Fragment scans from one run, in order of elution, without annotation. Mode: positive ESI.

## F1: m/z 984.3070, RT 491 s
strong (>30%): 357.0663 356.0704 355.0710 341.0182 281.0513 266.9997
medium (5-30%): 445.1202 432.0969 431.0793 430.0868 429.0903 372.0998 371.0962 358.0781 358.0598 343.0142 342.0169 283.0512 282.0613 282.0492 268.9899 268.0013 225.0455 223.0620 207.0319 149.0500
weak (<5%): 446.1075 432.0656 416.0347 415.0352 373.0993 344.0048 285.0161 221.0834 147.0650 73.0493

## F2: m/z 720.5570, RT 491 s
strong (>30%): 720.5466
medium (5-30%): 659.5255 381.2657
weak (<5%): 705.5084 704.5480 701.5004 678.5911 661.4751 660.5231 608.3692 564.9752 438.2833 437.2808 426.3252 417.2296 383.2657 383.1751 382.2581 377.3246 377.2699 345.2614 345.1506 344.1636 344.1451 321.2319 295.0590 191.1077 164.0343 124.1170 119.0828

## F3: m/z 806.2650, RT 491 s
strong (>30%): 237.0793
medium (5-30%): 431.0882 429.0887 415.0369 355.0683 343.0134 341.0149 312.0955 311.0967 282.0558 281.0510 281.0374 239.0770 238.0827
weak (<5%): 749.5095 622.4778 600.4969 503.1053 464.9371 430.0874 429.0725 401.1042 385.1157 377.3212 356.0692 342.0253 327.0992 312.3044 298.1835 283.2650 283.0538 282.0394 221.0829 207.0657 204.0601 109.1025

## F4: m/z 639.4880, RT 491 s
strong (>30%): 639.4964
medium (5-30%): 376.3109 282.2788 281.1760 263.0533 251.1819
weak (<5%): 637.6658 620.5287 598.4250 583.4282 516.2602 515.2496 508.3594 499.3243 400.9885 343.1756 337.2715 328.1611 311.2115 311.1956 300.2935 300.2828 282.2963 280.1811 279.1738 279.1597 264.2752 263.1861 249.1653 249.0707 237.1637 237.1236 233.1304 199.1517 157.1037 149.1175

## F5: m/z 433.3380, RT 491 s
strong (>30%): 167.0694
medium (5-30%): 416.0500 415.3588 402.9685 327.9713 139.0757 125.0612
weak (<5%): 417.2702 416.3706 415.0501 397.3367 393.2971 387.3508 374.3381 337.2926 328.9743 303.2296 290.0875 279.1621 270.9445 205.1232 191.1457 185.0157 170.0709 169.0756 168.0768 168.0668 149.0577 140.0769 121.0672 107.0519 97.1028 85.1026 69.0697

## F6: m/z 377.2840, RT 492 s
strong (>30%): 293.2270 253.1941 252.1844 251.1799 237.1663 213.1620 183.1176
medium (5-30%): 307.2413 298.2595 297.2611 297.2501 295.2433 294.2376 284.2368 283.2406 281.2218 269.2245 267.2117 241.1952 239.1976 238.1677 225.1709 224.1517 211.1483 209.1353 199.1438 197.1328 195.1143 185.1321 184.1202 171.1163 167.0874 161.1355 159.1145 141.0616 108.0888

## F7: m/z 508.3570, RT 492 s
strong (>30%): 478.3664 477.3616
medium (5-30%): 491.3727 479.3791 479.3575 476.3448 439.3002 438.2986 421.2835 400.2915 384.2580 384.2377 274.1399
weak (<5%): 491.4770 466.3974 424.2841 385.0988 383.2335 299.1833 288.1623 274.1554 213.0493 200.0109 172.1181

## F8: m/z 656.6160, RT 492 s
strong (>30%): 639.6138 638.6052 282.2814
medium (5-30%): 640.6187 621.6053 620.6080 620.5755 375.2438 300.2919 283.2820 264.2722
weak (<5%): 656.6176 637.6282 637.6055 623.6115 603.5883 602.5948 590.5950 376.2529 375.2608 357.3560 356.3489 318.3001 317.2170 317.2009 296.1619 279.0336 265.2780 265.2518

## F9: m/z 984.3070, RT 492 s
strong (>30%): 357.0668 356.0698 355.0692 341.0186 281.0508
medium (5-30%): 431.0932 430.0894 429.0862 372.1022 371.1015 343.0168 342.0162 282.0525 268.9969 267.9988 266.9990 73.0471
weak (<5%): 982.6935 432.0854 415.0379 373.0913 359.0630 358.0662 355.2215 344.0267 284.0463 283.0597 283.0448 282.0359 268.9818 225.0615 223.0695 207.0351 149.0440 147.0684 131.0354

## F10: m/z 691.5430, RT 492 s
strong (>30%): 691.5391
medium (5-30%): 689.5338 354.2666
weak (<5%): 410.2921 409.2917 354.6707 353.2798 353.2579 351.2446

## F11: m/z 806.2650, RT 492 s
strong (>30%): 355.0740 281.0531 237.0785
medium (5-30%): 787.5768 748.5358 625.5254 622.5693 503.1091 431.0743 429.0854 415.0407 356.0725 341.0175 311.1083 266.9984 239.0771 238.0776 221.0822 73.0482
weak (<5%): 767.5179 749.5273 749.5026 746.4995 682.6769 625.5074 506.3649 445.0808 431.0892 429.3851 359.2233 357.0686 327.0937 253.0798 238.0608 207.0635 163.0612

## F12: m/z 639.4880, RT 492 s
strong (>30%): 639.4943
medium (5-30%): 592.4719 515.2515 460.9483 377.3172 375.3004 311.2039 279.1748 263.0517 251.1778 249.1614 249.0726 195.1147 157.0959
weak (<5%): 620.5992 597.4619 516.2402 514.2370 513.2302 497.2294 479.2183 461.1990 437.2944 306.2293 297.1804 283.2922 282.2923 282.2734 279.1873 265.0606 264.2649 264.0555 237.1610 223.1433 159.1149 158.1051

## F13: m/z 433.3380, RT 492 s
strong (>30%): 167.0698
medium (5-30%): 421.2974 418.0489 416.0382 401.3169 394.3000 393.2886 354.0080 343.0335 334.1620 327.9731 326.9625 310.1722 283.1128 272.0576 191.1098 168.0654 167.1057 139.0788 139.0675 137.0589 133.0836
weak (<5%): 418.3357 417.0402 415.0279 402.3224 397.3531 388.1778 377.1965 281.1860 279.2043 279.1868 213.1659 205.1233 139.1307 138.1302

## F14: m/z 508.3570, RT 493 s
strong (>30%): 478.3636 477.3596
medium (5-30%): 490.0574 489.0599 479.3672 476.3494 438.2834 401.9879 400.9708 274.1393 247.1590 230.1248 149.0617 129.0708
weak (<5%): 491.0773 480.3912 479.4700 467.2988 424.2788 406.2741 402.9931 385.2513 384.2519 383.2404 366.2521 329.9453 328.9684 288.1645 275.2602 275.1524 256.1310 245.1428 204.1011 171.1322 156.1123 132.0761

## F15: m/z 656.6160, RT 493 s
strong (>30%): 639.6100 638.6060 282.2797
medium (5-30%): 656.6106 640.6072 638.6585 620.6022 620.5802 300.2892 283.2878 264.2688
weak (<5%): 650.4291 640.6425 637.6299 621.6099 603.5817 602.6071 602.5795 475.0042 375.2511 356.3718 356.3497 319.2200 318.2955 317.2034 313.2793 305.1966 299.2028 265.2717 265.2529 264.2817 252.2770 199.1539 165.0910 60.0456

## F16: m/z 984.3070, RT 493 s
strong (>30%): 357.0710 356.0708 355.0692 341.0181 281.0479
medium (5-30%): 432.0814 431.0839 430.0897 429.0898 415.0330 371.0985 358.0712 343.0160 342.0174 283.0504 282.0514 268.9979 266.9984 223.0604 73.0468
weak (<5%): 950.6043 446.1208 445.1246 416.0344 401.9685 373.0957 372.1126 372.0981 368.3630 344.0217 268.0031 221.0886 207.0300 149.0426 147.0648 74.0473

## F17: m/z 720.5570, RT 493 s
strong (>30%): 678.5978 659.5278 606.3701 460.3670 437.2841 381.2534 306.2818
medium (5-30%): 705.4860 702.5438 681.4736 680.4614 680.4387 678.5544 665.4230 659.4782 642.3351 624.4319 600.4810 599.5209 534.3911 493.3086 487.3910 480.3727 457.3439 437.3282 421.3026 417.0318 382.2654 381.2731 379.2104 357.0638 349.2894 344.1356 280.1338 199.0780 165.0903

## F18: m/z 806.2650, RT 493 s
strong (>30%): 237.0788
medium (5-30%): 503.3824 431.0927 355.0704 343.0199 342.0258 311.0954 282.0521 281.0476 238.0794
weak (<5%): 625.5284 624.4720 604.5470 602.1848 575.3947 521.3170 510.3608 509.3797 506.3626 485.3667 475.0034 432.2267 429.0931 417.0317 357.2685 356.0730 341.0003 312.0987 311.2915 283.2617 239.0744 223.0593 221.0838 217.0883 213.0865 74.1003

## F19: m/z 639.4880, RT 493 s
strong (>30%): 515.2440 513.2311 376.3168 375.3027 265.0735 263.0594 251.1776 249.0826 183.1220
medium (5-30%): 621.3636 559.3096 516.2548 516.2388 514.2394 479.2248 461.1908 453.2145 311.2003 282.2763 279.1763 263.0448 261.1589 252.1882 252.1703 249.1629 249.0698 247.1515 235.0639 211.1470 209.1359 199.1505 197.1314 157.1068 157.0971 155.0881 81.0703

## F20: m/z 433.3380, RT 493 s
strong (>30%): 415.0367 326.9732 167.0722
medium (5-30%): 419.0575 418.3190 417.0355 417.0156 416.3528 416.0387 414.3712 402.0076 397.3275 396.4279 395.2616 394.3117 394.1274 393.2904 390.3183 387.3623 329.9552 327.9650 314.2683 313.1674 306.2833 296.1323 264.1130 263.1664 249.0497 241.1589 181.0483 180.1794 168.0789 160.1205 139.0741 111.0541 95.0885

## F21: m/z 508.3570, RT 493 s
strong (>30%): 478.3618 477.3572
medium (5-30%): 492.0511 489.0626 479.3597 477.3289 476.3422 469.3575 469.2342 468.3176 466.3933 464.2637 424.3228 412.2966 403.0038 402.9836 400.9819 388.2066 383.1934 371.1564 368.3968 300.1425 290.1542 275.1990 274.1459 268.2559 244.2247 221.2265 215.1058 178.1147 175.0976 168.0977 145.1082 126.9847 119.0888 89.0558

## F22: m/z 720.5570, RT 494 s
strong (>30%): 659.5261 659.4959 551.4902 438.2944 437.3010 437.2838 382.2530 381.2554 346.1536 345.0216 321.2492 249.1277 147.0676
medium (5-30%): 681.4479 679.6067 663.5145 614.7058 463.3781 460.3688 456.3736 425.3073 395.3899 382.2711 378.3139 355.2998 345.2453 333.1818 306.2347 295.1336 277.2101 259.1412 239.0784 69.0667

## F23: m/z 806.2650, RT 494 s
strong (>30%): 281.0552 237.0771
medium (5-30%): 789.5935 787.6156 749.4980 622.4890 544.4410 540.3747 523.3491 519.1039 503.1153 429.0891 429.0717 400.1283 385.1199 355.0853 355.0659 351.2818 342.0235 341.0299 341.0090 312.1038 311.1008 283.2722 282.0448 281.0394 239.0780 238.0818 237.0954 221.0787
weak (<5%): 790.6059 625.5363 603.5287 433.3141 430.1048 149.0418

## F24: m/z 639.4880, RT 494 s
strong (>30%): 639.4900 515.2407 513.2356 265.0674 263.0535 251.1754 249.1591 249.0799
medium (5-30%): 621.3671 591.4816 516.2552 514.2452 497.2229 480.2406 376.3166 376.2989 375.3037 311.1989 300.2943 282.2820 279.1777 264.0559 263.2438 263.1798 252.1786 250.1697 249.1727 247.1454 237.1694 235.0589 221.0842 199.1458 183.1235 181.0493 157.0993 155.0859

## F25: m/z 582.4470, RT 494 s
strong (>30%): 303.2247 301.2268 301.2102

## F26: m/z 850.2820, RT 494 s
strong (>30%): 355.0690 341.0195
medium (5-30%): 430.0916 429.0879 415.0337 371.1009 357.0680 356.0739 343.0141 342.0247 282.0527 281.0517 266.9978 223.0655 73.0475
weak (<5%): 431.0924 372.1027 342.0112 283.0475 268.9915 268.0049 267.9901 221.0854 207.0319

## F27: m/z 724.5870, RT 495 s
strong (>30%): 544.5042 276.2671
medium (5-30%): 686.4419 685.4318 563.5161 562.5218 547.5272 546.5186 545.5524 545.5096 474.3701 460.3602 456.3514 294.2754 291.2892 290.2856 286.2847 286.2605 277.2751 262.2495 259.2419 250.2529 234.2326 221.0878 175.1563 163.1455 133.1009 121.1035
weak (<5%): 685.4673 501.3906 442.3409 347.1693 278.2834 262.2673 199.1409 184.1681

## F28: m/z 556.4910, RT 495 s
strong (>30%): 277.2658 276.2693
medium (5-30%): 541.4583 539.5013 538.4869 514.3873 447.3504 433.1459 376.3234 345.2857 294.2833 278.2830 263.2371 260.2489 260.1628 161.1374 147.1215 123.1148 119.0848
weak (<5%): 539.4318 515.5113 475.3828 379.2891 335.2923 294.2667 283.2945 264.2711 193.1552 192.1020 187.1423 186.1364 173.1345 153.1312 146.1639 135.1219 109.0981

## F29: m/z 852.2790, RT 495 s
strong (>30%): 357.0685 356.0718 355.0692 341.0194 281.0501
medium (5-30%): 431.0899 430.0887 429.0871 415.0320 372.1024 371.1017 358.0691 343.0191 342.0192 283.0485 282.0497 268.9956 267.9970 266.9966 223.0617 221.0820 208.0294 207.0327 147.0666 73.0470
weak (<5%): 445.1287 432.0930 417.0360 406.2625 373.0990 359.0730 344.0187 325.9831 224.0620 223.0763 149.0432

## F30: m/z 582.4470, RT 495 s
strong (>30%): 377.3093 306.2799 304.2285 303.2222 301.2271 301.2113 222.1212
medium (5-30%): 566.4903

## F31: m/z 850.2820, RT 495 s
strong (>30%): 356.0700 355.0695 341.0181 281.0524
medium (5-30%): 445.1222 431.0820 430.0873 429.0895 371.1014 357.0676 343.0162 342.0188 282.0498 266.9991 223.0648 221.0838 207.0346 73.0467
weak (<5%): 416.0347 415.0371 373.1020 372.0964 358.0741 283.0475 267.9957 208.0357 149.0464

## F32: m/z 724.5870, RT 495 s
strong (>30%): 546.5191 545.5197 544.5102 276.2691 262.2521
medium (5-30%): 686.4354 685.4553 685.4261 563.5320 562.5190 547.5295 532.5118 488.4058 474.3781 461.3679 460.3688 460.3515 409.2897 382.3475 382.3300 382.3128 355.0713 345.2486 294.2725 290.2798 286.2661 278.2578 277.2728 263.2524 260.2399 259.2426 245.2202 236.1580 147.1171
weak (<5%): 281.0490 272.2617

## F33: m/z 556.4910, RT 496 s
strong (>30%): 276.2673
medium (5-30%): 541.4696 315.2736 294.2885 294.2757 277.2786 277.2666 269.0281 263.2505 189.1635 147.1134
weak (<5%): 541.2588 523.4474 432.3960 419.3217 369.2742 363.3243 361.3197 361.3038 358.3182 347.2975 338.2137 335.1325 329.2785 329.2502 291.2421 267.1564 264.2372 259.2478 247.2458 243.2111 223.1553 135.1134 134.1028 123.1114 121.1005

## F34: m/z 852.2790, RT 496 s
strong (>30%): 357.0693 356.0703 355.0698 341.0175 281.0496
medium (5-30%): 431.0859 430.0894 429.0866 415.0372 371.1009 358.0662 343.0214 342.0161 283.0511 282.0510 268.9951 267.9993 266.9983 223.0634 207.0322 73.0454
weak (<5%): 446.1154 432.0870 373.1019 372.1138 372.0930 359.0566 344.0120 343.0043 284.0427 269.9955 225.0598 223.0826 221.0819 208.0338 147.0639

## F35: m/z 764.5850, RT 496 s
strong (>30%): 762.6301 747.4758 738.5151 733.4656 723.5487 722.5499 722.5052 713.1210 705.5010 651.4458 609.5288 575.1437 552.0085 502.4044 501.4069 500.3896 468.2946 457.2238 393.2847 391.2125 379.2876 373.0753 369.2217 339.1875 313.1795 237.0889 227.1577

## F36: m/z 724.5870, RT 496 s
strong (>30%): 544.5061 276.2689 262.2575
medium (5-30%): 685.4406 563.5258 562.5153 547.5334 546.5145 545.5234 545.5052 486.3708 475.3792 474.3840 474.3618 460.3665 364.3217 345.2548 294.2838 294.2659 290.2849 286.2767 282.2784 277.2747 263.2581 259.2389 147.1170 144.0974
weak (<5%): 562.4960 534.5078 532.5079 486.3922 461.3736 277.2604 261.2614 236.1507 233.2216

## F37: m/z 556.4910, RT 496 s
strong (>30%): 523.4442 276.2666
medium (5-30%): 541.4884 541.4556 539.3951 526.4850 457.3802 445.2822 433.1490 376.3040 375.3135 369.3059 366.2237 319.2658 302.2633 294.2822 293.2404 291.2409 287.1508 279.2348 277.2725 259.2365 251.1910 246.1526 221.1208 185.0998 163.1574 151.1458 147.1163 145.0997 133.0901 119.0844 97.0675 96.0814 89.0561 79.0613

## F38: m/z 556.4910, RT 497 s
strong (>30%): 541.4575 471.2967 370.1872 277.2685 276.2690 180.0995
medium (5-30%): 539.5140 501.3342 499.3535 475.3677 432.2789 421.3048 417.3728 403.3366 400.9809 361.3126 349.3197 317.2444 305.2428 295.2805 294.2887 287.1984 281.1883 279.2382 277.2360 260.2433 259.2353 245.2282 219.1405 218.1177 177.1061 173.1385 161.1299 67.0543

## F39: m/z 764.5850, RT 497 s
strong (>30%): 762.6160 750.6293 722.5325 643.4371 585.3410 499.3885 480.3775 357.0648 354.2301 251.1822 193.1543 186.0779 184.0705 138.0177
medium (5-30%): 716.4936 679.5305 668.1457 651.5117 609.6978 607.4577 571.3509 520.3211 506.0659 502.3989 445.0655 406.2397 387.1754 370.1632 355.0701 338.2181 311.2747 268.9883 217.1993 161.1358 145.0796 71.0852

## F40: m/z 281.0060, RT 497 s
strong (>30%): 252.1856 241.9042 202.0493 201.0467 199.1430 173.1355 81.0738
medium (5-30%): 267.9702 267.0021 249.1236 241.1223 239.9041 238.1912 225.1768 210.1535 200.1480 187.1031 164.1112 142.8298 138.1435 138.1329 127.1143 110.1036 107.0633 96.0908 95.0890 60.9403

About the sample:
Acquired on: Xevo TQ MS
Study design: Pure cultures of the hyperparasitic fungus Lecanicillium psalliotae were grown on different solid substrates (oats, brown rice, white rice, coffee) to compare their metabolite profiles. Runs include blanks and a pooled QC.
Run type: pooled QC
Study: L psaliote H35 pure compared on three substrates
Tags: Hyperparasite fungi
MassIVE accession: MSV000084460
